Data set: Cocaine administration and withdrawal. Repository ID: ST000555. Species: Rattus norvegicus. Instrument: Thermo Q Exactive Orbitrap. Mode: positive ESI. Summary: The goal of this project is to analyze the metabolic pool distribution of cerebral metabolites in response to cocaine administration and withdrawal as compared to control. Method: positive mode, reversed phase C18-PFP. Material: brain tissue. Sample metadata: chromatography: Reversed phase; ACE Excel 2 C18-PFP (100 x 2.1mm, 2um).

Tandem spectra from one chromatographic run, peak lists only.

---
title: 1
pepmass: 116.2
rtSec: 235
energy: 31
msms:
  70.1: 100
  71.1: 2
  84.1: 9

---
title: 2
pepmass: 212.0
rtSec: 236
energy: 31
msms:
  149.1: 64
  165.1: 13
  166.1: 34
  177.1: 14
  179.0: 16
  180.2: 15
  183.2: 21
  193.1: 99
  194.1: 100
  195.1: 42

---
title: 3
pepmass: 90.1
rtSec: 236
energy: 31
msms:
  58.0: 3
  60.9: 22
  61.9: 91
  72.1: 100
  73.0: 4

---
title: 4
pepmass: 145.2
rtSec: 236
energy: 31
msms:
  85.1: 100
  86.1: 6
  99.2: 4
  103.2: 5
  127.1: 52

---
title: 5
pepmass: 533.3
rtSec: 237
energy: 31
msms:
  221.2: 10
  229.6: 11
  243.1: 7
  251.5: 18
  273.6: 14
  295.7: 11
  317.5: 8
  480.8: 12
  502.8: 14
  516.3: 100

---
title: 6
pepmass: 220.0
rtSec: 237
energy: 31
msms:
  90.2: 3
  126.2: 29
  127.2: 4
  173.1: 3
  175.2: 2
  191.1: 4
  192.2: 3
  201.2: 19
  202.2: 100
  203.1: 66

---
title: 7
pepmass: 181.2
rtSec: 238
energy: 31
msms:
  132.2: 5
  133.2: 65
  134.1: 100
  135.1: 25
  149.0: 10
  161.0: 2
  162.0: 4
  163.0: 4

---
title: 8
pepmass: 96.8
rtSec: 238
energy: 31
msms:
  55.2: 44
  68.2: 7
  69.1: 100
  79.1: 47
  81.2: 7
  83.1: 5
  97.1: 7

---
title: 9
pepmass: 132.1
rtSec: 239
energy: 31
msms:
  86.1: 100

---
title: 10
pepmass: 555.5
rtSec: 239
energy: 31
msms:
  221.1: 12
  229.5: 13
  251.5: 20
  273.5: 20
  295.6: 12
  317.6: 9
  502.8: 14
  524.9: 19
  537.7: 7
  538.4: 100

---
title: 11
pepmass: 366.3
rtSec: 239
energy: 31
msms:
  264.2: 9
  292.2: 4
  293.3: 6
  305.3: 5
  320.3: 100
  321.3: 20
  322.3: 7

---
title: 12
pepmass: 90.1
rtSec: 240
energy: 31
msms:
  60.8: 13
  62.0: 69
  72.1: 100
  73.1: 4

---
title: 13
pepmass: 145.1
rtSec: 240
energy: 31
msms:
  85.1: 100
  86.1: 4
  99.1: 2
  103.1: 3
  127.0: 35

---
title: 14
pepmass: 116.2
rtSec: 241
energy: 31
msms:
  70.1: 100
  84.0: 9

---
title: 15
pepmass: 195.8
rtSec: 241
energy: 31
msms:
  134.1: 9
  135.2: 5
  150.2: 6
  151.1: 5
  154.1: 8
  163.2: 33
  164.0: 100
  177.1: 18
  178.1: 17
  179.1: 6

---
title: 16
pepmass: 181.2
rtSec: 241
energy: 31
msms:
  132.2: 4
  133.1: 58
  134.2: 100
  135.1: 23
  149.0: 13
  161.0: 2
  162.0: 3
  163.1: 4

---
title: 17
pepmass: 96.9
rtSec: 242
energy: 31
msms:
  55.1: 24
  56.1: 12
  67.2: 23
  68.2: 4
  69.1: 100
  79.2: 69
  97.2: 13

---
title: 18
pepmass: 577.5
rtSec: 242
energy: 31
msms:
  221.0: 16
  229.8: 13
  251.7: 24
  273.7: 24
  295.4: 15
  317.5: 14
  524.8: 17
  546.8: 17
  559.8: 20
  560.4: 100

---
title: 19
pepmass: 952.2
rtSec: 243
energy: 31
msms:
  537.9: 90
  538.6: 35
  628.1: 62
  636.8: 99
  637.5: 64
  693.7: 69
  725.5: 29
  791.0: 100
  907.1: 42
  907.7: 48

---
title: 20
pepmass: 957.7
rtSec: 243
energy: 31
msms:
  538.1: 71
  637.0: 51
  795.4: 47
  822.3: 87
  888.5: 100
  907.2: 62
  911.5: 69
  924.0: 49
  940.8: 72
  945.9: 60

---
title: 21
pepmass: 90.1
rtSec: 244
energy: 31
msms:
  58.1: 2
  60.5: 10
  61.4: 24
  62.1: 51
  72.1: 100
  73.2: 5
  90.1: 3

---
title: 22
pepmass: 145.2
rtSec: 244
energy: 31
msms:
  85.1: 100
  86.1: 6
  99.2: 4
  103.2: 5
  127.0: 52

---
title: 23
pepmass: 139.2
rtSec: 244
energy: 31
msms:
  69.1: 100
  70.1: 3
  83.1: 10
  93.1: 2
  95.0: 6
  97.2: 5
  107.1: 4
  121.1: 34
  139.1: 6

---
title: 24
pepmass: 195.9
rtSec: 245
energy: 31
msms:
  134.1: 100
  135.1: 62
  136.1: 10
  163.3: 8
  164.0: 40
  177.1: 3
  178.1: 3

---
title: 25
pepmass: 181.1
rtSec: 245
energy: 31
msms:
  132.3: 4
  133.2: 60
  134.1: 100
  135.1: 24
  149.0: 15
  161.1: 3
  162.0: 4
  163.1: 4

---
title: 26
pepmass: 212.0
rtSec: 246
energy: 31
msms:
  119.2: 4
  149.1: 4
  151.1: 3
  160.1: 3
  165.0: 2
  179.1: 3
  183.0: 3
  193.1: 15
  194.3: 12
  195.1: 100

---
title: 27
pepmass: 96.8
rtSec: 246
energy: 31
msms:
  55.2: 31
  67.2: 12
  68.0: 11
  69.1: 100
  70.1: 10
  79.2: 73
  96.6: 16

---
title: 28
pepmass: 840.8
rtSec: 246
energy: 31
msms:
  538.1: 100
  579.2: 19
  628.0: 21
  636.9: 69
  637.6: 33
  693.7: 27
  707.2: 48
  708.3: 11
  723.5: 14
  828.9: 33

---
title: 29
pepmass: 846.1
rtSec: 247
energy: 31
msms:
  538.1: 100
  776.5: 60
  800.4: 41
  801.9: 46
  818.3: 48
  827.5: 40
  828.4: 61
  829.6: 91
  832.8: 74
  834.1: 42

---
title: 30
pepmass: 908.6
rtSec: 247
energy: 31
msms:
  537.9: 19
  538.6: 8
  541.5: 7
  637.0: 23
  707.3: 26
  738.6: 34
  795.2: 27
  834.7: 52
  840.5: 100
  841.5: 11

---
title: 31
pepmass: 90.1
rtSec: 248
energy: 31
msms:
  57.1: 3
  58.0: 3
  60.8: 17
  61.9: 69
  72.1: 100
  73.1: 4

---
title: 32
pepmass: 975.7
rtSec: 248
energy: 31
msms:
  538.0: 70
  628.1: 25
  637.0: 100
  770.3: 17
  826.9: 51
  898.6: 19
  921.5: 18
  926.0: 16
  934.2: 17
  943.1: 25

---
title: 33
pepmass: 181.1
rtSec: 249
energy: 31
msms:
  132.1: 3
  133.1: 60
  134.1: 100
  135.1: 22
  149.0: 17
  161.1: 2
  162.0: 3
  163.1: 3

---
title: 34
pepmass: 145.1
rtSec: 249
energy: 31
msms:
  85.1: 100
  86.1: 6
  99.1: 4
  103.1: 5
  127.2: 50

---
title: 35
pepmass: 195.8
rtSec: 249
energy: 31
msms:
  133.2: 6
  134.1: 19
  135.1: 13
  137.1: 9
  151.1: 7
  154.2: 14
  163.3: 27
  164.0: 100
  177.1: 22
  178.0: 25

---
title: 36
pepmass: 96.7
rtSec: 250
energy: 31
msms:
  55.2: 48
  68.0: 7
  69.1: 99
  79.1: 100

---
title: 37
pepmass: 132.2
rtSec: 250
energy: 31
msms:
  86.2: 100

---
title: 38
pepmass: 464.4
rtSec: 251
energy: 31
msms:
  335.1: 2
  453.0: 100

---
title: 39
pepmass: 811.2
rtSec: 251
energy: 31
msms:
  495.0: 17
  594.4: 9
  681.0: 5
  739.5: 6
  745.7: 100
  794.9: 5
  795.7: 7
  797.0: 5
  799.6: 4
  801.7: 6

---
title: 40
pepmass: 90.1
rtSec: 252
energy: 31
msms:
  57.2: 3
  58.3: 2
  60.9: 15
  61.9: 67
  72.0: 100
  73.1: 5
  89.9: 2

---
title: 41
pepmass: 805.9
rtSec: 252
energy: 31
msms:
  512.3: 5
  578.0: 14
  631.4: 18
  634.5: 12
  707.2: 5
  724.6: 15
  746.1: 4
  752.8: 4
  756.4: 6
  762.2: 100

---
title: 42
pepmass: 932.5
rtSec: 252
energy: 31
msms:
  538.1: 23
  636.9: 33
  637.6: 10
  693.6: 5
  707.2: 18
  738.6: 56
  794.9: 15
  858.7: 47
  864.6: 100
  865.6: 7

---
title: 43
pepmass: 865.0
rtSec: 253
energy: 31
msms:
  538.1: 73
  579.1: 9
  628.1: 22
  637.1: 100
  638.0: 7
  693.8: 10
  707.2: 28
  759.5: 10
  777.3: 9
  853.0: 21

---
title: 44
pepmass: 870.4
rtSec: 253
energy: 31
msms:
  740.2: 24
  766.7: 100
  791.5: 26
  801.1: 12
  816.8: 15
  831.5: 13
  837.0: 24
  842.9: 12
  854.4: 16
  856.7: 14

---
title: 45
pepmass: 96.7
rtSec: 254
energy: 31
msms:
  55.1: 23
  67.1: 7
  69.1: 100
  70.1: 9
  79.1: 39
  80.3: 9

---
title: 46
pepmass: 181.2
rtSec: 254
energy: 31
msms:
  132.1: 4
  133.1: 63
  134.1: 100
  135.1: 22
  149.1: 15
  162.0: 3
  163.0: 4

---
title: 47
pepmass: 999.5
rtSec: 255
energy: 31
msms:
  501.2: 5
  557.7: 3
  803.4: 3
  876.0: 12
  918.0: 14
  932.5: 58
  934.6: 8
  936.3: 4
  949.6: 23
  955.5: 100

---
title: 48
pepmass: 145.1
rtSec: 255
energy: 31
msms:
  85.1: 100
  86.1: 7
  99.2: 3
  103.2: 4
  127.0: 51

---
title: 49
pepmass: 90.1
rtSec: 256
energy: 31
msms:
  60.3: 8
  61.5: 28
  62.1: 31
  72.1: 100
  73.1: 6
  90.2: 4

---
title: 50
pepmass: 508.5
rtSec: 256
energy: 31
msms:
  221.1: 3
  229.7: 3
  251.8: 3
  273.5: 4
  305.8: 3
  349.8: 4
  364.5: 3
  379.1: 3
  473.3: 3
  497.0: 100

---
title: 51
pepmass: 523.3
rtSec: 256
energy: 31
msms:
  221.2: 4
  251.7: 4
  273.4: 4
  305.8: 4
  320.5: 4
  335.3: 3
  349.8: 4
  482.1: 3
  502.7: 4
  511.7: 100

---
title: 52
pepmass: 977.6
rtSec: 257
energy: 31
msms:
  894.4: 55
  906.0: 31
  916.6: 51
  926.2: 74
  932.2: 100
  933.4: 46
  934.9: 57
  959.4: 60
  963.4: 45
  964.6: 57

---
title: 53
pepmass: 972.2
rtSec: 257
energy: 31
msms:
  889.3: 18
  890.0: 51
  890.8: 27
  891.5: 15
  921.1: 15
  921.7: 35
  927.4: 100
  928.1: 70
  934.8: 22
  937.1: 13

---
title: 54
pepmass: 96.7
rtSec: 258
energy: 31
msms:
  55.0: 81
  67.5: 34
  68.1: 11
  69.1: 100
  79.2: 93
  82.0: 16
  96.9: 26

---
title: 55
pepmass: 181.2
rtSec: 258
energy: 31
msms:
  107.1: 3
  121.1: 3
  132.1: 4
  133.2: 65
  134.1: 100
  135.1: 38
  145.1: 3
  149.0: 21
  162.1: 4
  163.1: 16

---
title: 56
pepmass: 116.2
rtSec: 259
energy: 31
msms:
  70.1: 100
  84.0: 10
  116.1: 2

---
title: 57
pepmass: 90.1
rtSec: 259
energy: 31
msms:
  57.2: 2
  59.2: 2
  60.5: 7
  61.5: 23
  62.1: 48
  72.1: 100
  73.0: 9
  90.1: 2

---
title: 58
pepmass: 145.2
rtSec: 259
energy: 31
msms:
  85.1: 100
  86.2: 7
  99.2: 4
  103.2: 4
  127.0: 51

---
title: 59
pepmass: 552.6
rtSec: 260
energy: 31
msms:
  221.2: 5
  229.5: 5
  251.6: 7
  273.5: 6
  295.6: 7
  320.5: 8
  364.5: 6
  511.2: 5
  532.0: 6
  541.0: 100

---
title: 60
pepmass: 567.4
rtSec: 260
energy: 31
msms:
  251.7: 9
  273.7: 9
  295.7: 7
  305.9: 9
  320.6: 8
  335.3: 9
  349.9: 7
  532.1: 8
  546.8: 8
  555.7: 100

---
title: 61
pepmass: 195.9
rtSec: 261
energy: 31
msms:
  150.2: 3
  151.2: 6
  154.1: 7
  163.1: 15
  164.0: 100
  167.0: 3
  168.2: 3
  177.1: 10
  178.1: 13
  179.1: 3

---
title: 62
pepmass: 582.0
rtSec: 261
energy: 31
msms:
  229.6: 9
  243.2: 7
  251.7: 8
  273.5: 7
  320.4: 9
  335.3: 8
  349.8: 9
  546.7: 10
  561.6: 10
  570.4: 100

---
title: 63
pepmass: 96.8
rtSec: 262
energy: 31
msms:
  55.1: 72
  69.2: 100
  76.9: 4
  79.1: 36

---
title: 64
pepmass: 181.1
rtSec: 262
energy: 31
msms:
  132.3: 6
  133.2: 61
  134.1: 100
  135.1: 24
  149.1: 18
  161.1: 2
  162.1: 3
  163.1: 6

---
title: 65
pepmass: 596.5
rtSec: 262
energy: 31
msms:
  221.1: 14
  229.6: 12
  251.7: 15
  305.8: 14
  320.5: 13
  335.1: 12
  364.4: 10
  561.4: 10
  576.2: 14
  585.1: 100

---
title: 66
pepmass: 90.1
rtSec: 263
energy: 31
msms:
  60.5: 3
  61.1: 6
  62.0: 57
  72.1: 100
  73.1: 3

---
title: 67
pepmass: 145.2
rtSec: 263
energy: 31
msms:
  85.1: 100
  86.2: 6
  99.1: 4
  103.1: 5
  127.1: 51

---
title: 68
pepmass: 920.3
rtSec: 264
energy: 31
msms:
  801.0: 44
  837.4: 60
  867.0: 26
  875.1: 51
  877.0: 36
  891.4: 36
  898.1: 40
  901.2: 100
  907.9: 38
  909.3: 29

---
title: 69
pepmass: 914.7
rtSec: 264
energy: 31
msms:
  832.5: 21
  864.7: 72
  870.6: 100
  885.6: 31
  888.4: 23
  895.5: 32
  896.4: 68
  897.6: 39
  898.4: 23
  901.9: 23

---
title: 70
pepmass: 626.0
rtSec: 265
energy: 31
msms:
  221.1: 17
  229.7: 18
  251.6: 19
  273.5: 21
  305.9: 17
  320.6: 16
  349.8: 13
  364.4: 18
  590.9: 17
  614.4: 100

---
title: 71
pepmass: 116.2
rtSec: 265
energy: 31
msms:
  70.1: 100
  84.1: 10

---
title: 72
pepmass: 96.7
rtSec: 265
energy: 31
msms:
  53.3: 6
  55.2: 68
  67.1: 3
  68.2: 3
  69.2: 100
  79.0: 30
  81.2: 6
  97.0: 9

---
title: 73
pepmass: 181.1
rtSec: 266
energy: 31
msms:
  132.3: 5
  133.2: 61
  134.1: 100
  135.1: 25
  149.0: 18
  162.0: 4
  163.1: 5

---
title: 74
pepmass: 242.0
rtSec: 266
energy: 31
msms:
  225.1: 100

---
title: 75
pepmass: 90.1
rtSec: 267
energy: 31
msms:
  60.5: 3
  61.4: 18
  62.1: 36
  72.0: 100
  73.1: 5
  90.3: 2

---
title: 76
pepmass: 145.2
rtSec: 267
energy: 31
msms:
  85.1: 100
  86.1: 6
  99.1: 4
  103.1: 5
  127.0: 54

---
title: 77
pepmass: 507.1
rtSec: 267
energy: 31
msms:
  251.6: 32
  270.9: 44
  285.5: 51
  295.5: 36
  300.2: 49
  320.4: 38
  339.8: 44
  361.7: 34
  383.6: 43
  494.0: 100

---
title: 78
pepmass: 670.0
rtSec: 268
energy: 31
msms:
  221.1: 45
  251.8: 37
  273.6: 46
  295.6: 31
  305.7: 28
  349.8: 48
  364.7: 39
  634.7: 43
  649.3: 38
  658.3: 100

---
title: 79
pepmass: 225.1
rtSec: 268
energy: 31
msms:
  119.1: 6
  133.1: 100
  134.2: 9
  161.1: 40
  162.1: 4
  165.1: 11
  174.1: 21
  189.0: 6
  207.1: 52
  208.2: 8

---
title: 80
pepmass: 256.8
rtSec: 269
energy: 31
msms:
  199.2: 63
  210.1: 55
  211.1: 70
  224.0: 37
  225.0: 100
  226.9: 60
  228.0: 45
  229.1: 42
  238.3: 89
  239.1: 80

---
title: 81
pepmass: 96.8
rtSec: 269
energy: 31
msms:
  55.1: 100
  68.1: 6
  69.1: 36
  79.4: 4

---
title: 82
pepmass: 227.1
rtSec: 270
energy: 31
msms:
  133.1: 78
  134.1: 100
  161.2: 28
  162.2: 49
  166.1: 11
  174.1: 14
  175.1: 26
  195.2: 9
  208.1: 74
  209.1: 87

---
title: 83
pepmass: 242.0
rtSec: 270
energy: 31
msms:
  225.1: 100

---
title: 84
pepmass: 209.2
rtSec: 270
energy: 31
msms:
  133.1: 15
  134.1: 100
  135.1: 25

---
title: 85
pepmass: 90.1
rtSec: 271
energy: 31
msms:
  61.1: 22
  62.1: 41
  72.1: 100
  73.1: 6

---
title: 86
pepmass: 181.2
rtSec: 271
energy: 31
msms:
  132.3: 5
  133.2: 59
  134.2: 100
  135.1: 25
  149.1: 19
  161.1: 3
  162.0: 4
  163.1: 4

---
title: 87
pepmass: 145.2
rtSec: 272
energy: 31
msms:
  85.1: 100
  86.1: 6
  99.1: 3
  103.2: 4
  127.1: 44

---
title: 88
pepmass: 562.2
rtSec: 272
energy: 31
msms:
  285.4: 100
  295.7: 91
  300.2: 80
  317.7: 85
  320.5: 77
  339.8: 100
  344.0: 78
  350.7: 80
  361.6: 82
  376.9: 88

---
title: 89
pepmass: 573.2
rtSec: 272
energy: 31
msms:
  305.9: 60
  314.9: 64
  320.5: 71
  328.8: 61
  335.1: 64
  344.0: 100
  361.7: 66
  372.7: 72
  383.7: 68
  387.9: 59

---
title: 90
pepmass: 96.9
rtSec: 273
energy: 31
msms:
  55.2: 100
  67.1: 13
  69.0: 87
  79.2: 29
  82.4: 10
  97.1: 4

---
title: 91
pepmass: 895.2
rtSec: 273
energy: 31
msms:
  721.3: 39
  826.8: 57
  834.2: 37
  850.3: 84
  851.2: 84
  873.1: 58
  876.1: 41
  879.6: 59
  881.5: 76
  882.5: 100

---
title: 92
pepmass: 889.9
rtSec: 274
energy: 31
msms:
  542.3: 12
  707.2: 10
  772.2: 3
  778.1: 18
  808.1: 9
  815.7: 5
  821.7: 9
  845.8: 100
  846.9: 7
  847.7: 4

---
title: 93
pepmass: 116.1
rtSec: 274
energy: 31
msms:
  70.1: 100
  84.0: 11

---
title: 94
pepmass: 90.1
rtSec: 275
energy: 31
msms:
  57.1: 3
  58.1: 4
  60.3: 4
  61.3: 19
  62.0: 50
  71.0: 2
  72.1: 100
  73.1: 8

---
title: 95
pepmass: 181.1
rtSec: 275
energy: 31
msms:
  132.3: 5
  133.2: 63
  134.1: 100
  135.1: 24
  138.1: 2
  149.0: 21
  161.0: 2
  162.0: 4
  163.1: 6

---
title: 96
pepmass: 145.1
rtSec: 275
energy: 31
msms:
  85.1: 100
  86.1: 6
  99.1: 4
  103.1: 5
  127.0: 48

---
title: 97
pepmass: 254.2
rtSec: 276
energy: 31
msms:
  237.1: 100

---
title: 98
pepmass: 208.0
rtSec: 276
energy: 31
msms:
  153.1: 28
  163.1: 24
  167.0: 22
  175.0: 48
  179.1: 69
  180.3: 23
  181.2: 35
  189.0: 100
  190.1: 53
  191.1: 54

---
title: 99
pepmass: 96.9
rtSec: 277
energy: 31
msms:
  55.1: 100
  69.1: 50
  79.3: 19
  82.2: 6

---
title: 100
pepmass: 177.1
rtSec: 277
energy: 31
msms:
  144.0: 3
  145.1: 21
  149.0: 100

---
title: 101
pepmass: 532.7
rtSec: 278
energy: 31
msms:
  317.6: 56
  328.7: 82
  339.6: 100
  350.9: 57
  361.6: 76
  372.3: 84
  383.6: 51
  398.6: 67
  416.3: 83
  522.1: 59

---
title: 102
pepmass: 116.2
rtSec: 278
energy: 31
msms:
  70.1: 100
  84.1: 11

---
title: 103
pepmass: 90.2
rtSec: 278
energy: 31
msms:
  61.0: 15
  62.0: 51
  72.0: 100
  73.1: 10
  90.2: 3

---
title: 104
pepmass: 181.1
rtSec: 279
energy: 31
msms:
  132.3: 4
  133.2: 66
  134.1: 100
  135.1: 24
  149.1: 21
  162.0: 4
  163.1: 7

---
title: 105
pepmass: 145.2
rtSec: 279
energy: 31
msms:
  85.1: 100
  86.1: 7
  99.1: 4
  103.1: 5
  127.0: 49

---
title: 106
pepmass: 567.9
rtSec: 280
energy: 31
msms:
  221.2: 58
  317.6: 77
  339.7: 62
  350.7: 63
  355.1: 66
  372.5: 100
  383.7: 67
  398.6: 66
  416.4: 60
  552.0: 72

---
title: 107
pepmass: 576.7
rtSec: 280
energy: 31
msms:
  317.7: 66
  328.5: 59
  329.4: 54
  339.7: 58
  344.1: 54
  354.8: 54
  361.9: 67
  372.4: 100
  383.7: 58
  561.0: 61

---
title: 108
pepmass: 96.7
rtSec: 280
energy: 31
msms:
  55.0: 82
  67.1: 7
  68.1: 4
  69.2: 100
  79.2: 40
  97.1: 28

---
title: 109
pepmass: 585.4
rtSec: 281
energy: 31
msms:
  221.1: 62
  317.6: 63
  329.4: 72
  339.8: 61
  350.6: 76
  361.5: 67
  372.5: 100
  383.5: 59
  394.6: 57
  398.8: 71

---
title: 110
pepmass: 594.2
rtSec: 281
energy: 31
msms:
  221.1: 85
  317.7: 83
  328.7: 92
  339.8: 86
  350.3: 69
  354.6: 74
  361.8: 72
  372.4: 100
  383.6: 86
  398.6: 87

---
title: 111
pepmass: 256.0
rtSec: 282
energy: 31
msms:
  239.2: 100

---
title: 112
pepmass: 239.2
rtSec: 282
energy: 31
msms:
  133.1: 23
  134.2: 4
  135.2: 2
  147.1: 100
  148.2: 16
  175.1: 93
  176.2: 19
  188.2: 6
  221.1: 20
  222.2: 5

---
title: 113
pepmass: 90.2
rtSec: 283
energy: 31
msms:
  58.2: 2
  60.4: 5
  61.3: 28
  62.1: 55
  72.1: 100
  73.2: 5

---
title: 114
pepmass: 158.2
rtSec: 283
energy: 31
msms:
  57.1: 3
  102.1: 100
  103.1: 5
  116.2: 4
  158.2: 3

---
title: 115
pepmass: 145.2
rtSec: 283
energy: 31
msms:
  85.1: 100
  86.2: 7
  99.1: 4
  103.2: 5
  127.1: 52

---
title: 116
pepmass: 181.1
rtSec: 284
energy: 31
msms:
  133.1: 69
  134.1: 100
  135.1: 21
  148.9: 18
  161.0: 3
  162.0: 4
  163.1: 5

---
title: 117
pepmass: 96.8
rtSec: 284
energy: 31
msms:
  54.6: 5
  55.3: 82
  69.1: 100
  79.1: 37
  97.1: 6

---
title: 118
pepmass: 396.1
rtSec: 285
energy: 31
msms:
  153.2: 100
  264.8: 49
  339.2: 20
  348.9: 25
  350.2: 48
  351.2: 34
  362.9: 27
  377.2: 44
  378.3: 34
  379.2: 27
